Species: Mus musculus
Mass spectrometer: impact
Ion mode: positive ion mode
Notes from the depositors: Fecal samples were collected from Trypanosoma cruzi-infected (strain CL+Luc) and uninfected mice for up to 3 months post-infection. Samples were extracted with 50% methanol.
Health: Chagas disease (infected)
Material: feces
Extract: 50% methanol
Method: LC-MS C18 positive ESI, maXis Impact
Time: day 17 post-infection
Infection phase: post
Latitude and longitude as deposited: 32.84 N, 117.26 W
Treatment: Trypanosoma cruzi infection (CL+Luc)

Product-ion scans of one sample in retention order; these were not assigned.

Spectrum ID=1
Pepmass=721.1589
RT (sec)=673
        mass    Abundance
    721.1596          100
    701.8098            6
    409.2702            6
    447.2932            5
    438.2887            5
    489.3215            5
    467.3098            5
    460.3033            5
    505.3331            5
    117.0944            5
    433.2774            5
    389.2509            5
    701.4797            5
    431.2801            5
    402.2614            5
    563.3756            5
    621.4205            5
    491.3159            4
    380.2480            4
    175.1365            4
    496.3280            4
    518.3428            4
END

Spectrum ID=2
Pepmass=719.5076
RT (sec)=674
        mass    Abundance
    716.4878          100
    716.1522           72
    716.8223           67
    117.0942           53
    175.1366           44
    431.2810           43
    505.3327           43
    447.2933           42
    467.3086           41
    460.3017           41
    621.4183           41
    433.2782           40
    679.4563           39
    665.4445           39
    438.2894           38
    409.2695           37
    563.3743           37
    717.1554           35
    549.3588           34
    489.3212           32
    607.4016           32
    375.2361           31
END

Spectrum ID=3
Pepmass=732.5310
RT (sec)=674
        mass    Abundance
    117.0949          100
    438.2889           92
    482.3148           91
    447.2926           90
    453.2943           83
    409.2676           81
    175.1364           80
    424.2745           79
    395.2531           79
    679.4587           74
    467.3109           72
    389.2527           71
    621.4166           70
    709.4684           70
    380.2482           68
    505.3347           67
    540.3585           66
    651.4282           64
    419.2614           64
    511.3357           63
    477.3037           61
    563.3767           59
END

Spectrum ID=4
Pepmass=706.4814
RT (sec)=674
        mass    Abundance
    706.4835          100
    686.8023           52
    687.1364           51
    687.4705           27
    447.2945           11
    438.2902           10
    687.8049           10
    409.2683            9
    467.3082            9
    679.4589            9
    621.4148            8
    702.8132            8
    389.2519            8
    496.3312            7
    505.3332            7
    563.3786            7
    175.1363            7
    703.4788            6
    380.2463            6
    703.2224            6
    117.0947            6
    525.3537            6
END

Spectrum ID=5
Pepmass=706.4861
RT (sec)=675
        mass    Abundance
    706.4878          100
    686.8061           37
    687.1403           35
    687.4738           21
    447.2959           12
    467.3116           10
    687.8101           10
    505.3358            9
    438.2906            9
    679.4613            9
    117.0953            8
    621.4211            8
    409.2694            8
    563.3771            7
    389.2562            7
    175.1373            7
    496.3318            7
    525.3535            7
    438.7913            6
    380.2493            6
    702.8184            6
    554.3784            5
END

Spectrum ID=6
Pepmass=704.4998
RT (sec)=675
        mass    Abundance
    701.8160          100
    701.4815           82
    702.1506           65
    702.4844           34
    686.8061           14
    687.1384           13
    702.8203           12
    679.4623            9
    438.2898            8
    505.3387            8
    447.2936            7
    621.4205            7
    563.3774            7
    409.2716            6
    117.0946            6
    389.2540            6
    467.3114            6
    380.2494            5
    702.9819            5
    496.3312            5
    175.1371            5
    687.4736            5
END

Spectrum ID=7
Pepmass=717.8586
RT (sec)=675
        mass    Abundance
    117.0949          100
    431.2826           92
    505.3342           76
    460.3029           75
    409.2697           74
    438.2912           74
    447.2956           73
    496.3327           72
    489.3235           72
    467.3108           71
    679.4620           67
    716.1578           66
    175.1371           63
    433.2795           62
    402.2615           61
    389.2527           61
    518.3491           61
    665.4480           59
    621.4202           59
    491.3187           58
    563.3797           57
    607.4032           53
END

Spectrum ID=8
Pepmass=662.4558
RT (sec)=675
        mass    Abundance
    660.4378          100
    659.9357           97
    660.1925           83
    467.3136           57
    117.0956           56
    409.2718           55
    389.2509           49
    175.1366           46
    563.3723           45
    133.0903           44
    226.9535           38
    446.2860           38
    659.6907           38
    660.6903           35
    115.0794           35
    157.1277           34
    659.4379           33
    395.2560           32
    447.2853           32
    475.3115           32
    496.3342           31
    490.3128           30
END

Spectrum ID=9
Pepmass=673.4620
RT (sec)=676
        mass    Abundance
    670.2057          100
    670.7031           83
    670.4569           78
    117.0951           65
    670.9521           60
    505.3350           58
    175.1371           56
    671.4468           54
    389.2509           53
    621.4247           52
    447.2948           52
    669.9505           51
    563.3768           49
    233.1792           48
     87.0485           48
    671.2006           42
    157.1254           40
     99.0836           37
    652.9401           36
    108.0914           35
    186.1288           35
    438.2908           33
END

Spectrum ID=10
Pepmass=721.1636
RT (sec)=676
        mass    Abundance
    721.1637          100
    431.2836            5
    447.2959            5
    489.3242            5
    460.3032            5
    467.3127            5
    438.2899            5
    117.0951            5
    409.2715            4
    679.4641            4
    665.4464            4
    433.2803            4
    496.3336            4
    402.2644            4
    621.4200            3
    505.3374            3
    525.3557            3
    389.2532            3
    547.3655            3
    491.3199            3
    563.3796            3
    375.2376            3
END

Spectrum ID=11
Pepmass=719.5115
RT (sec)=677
        mass    Abundance
    447.2963          100
    117.0950           91
    489.3226           86
    665.4465           83
    679.4622           83
    433.2791           82
    621.4193           82
    505.3366           79
    175.1369           78
    460.3048           78
    431.2835           78
    438.2913           74
    409.2701           71
    467.3124           71
    389.2540           69
    402.2617           68
    563.3771           67
    518.3478           67
    491.3217           67
    549.3619           64
    157.1263           62
    496.3344           60
END

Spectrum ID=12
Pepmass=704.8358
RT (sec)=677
        mass    Abundance
    701.8158          100
    701.4808           68
    702.1503           61
    702.4844           31
    686.8052           25
    438.2913           24
    467.3114           22
    447.2954           22
    505.3368           21
    621.4211           21
    679.4614           21
    563.3785           21
    409.2705           20
    389.2527           20
    687.1414           18
    117.0954           17
    496.3320           17
    525.3572           14
    175.1381           14
    380.2495           14
    702.8179           13
    467.8130           12
END
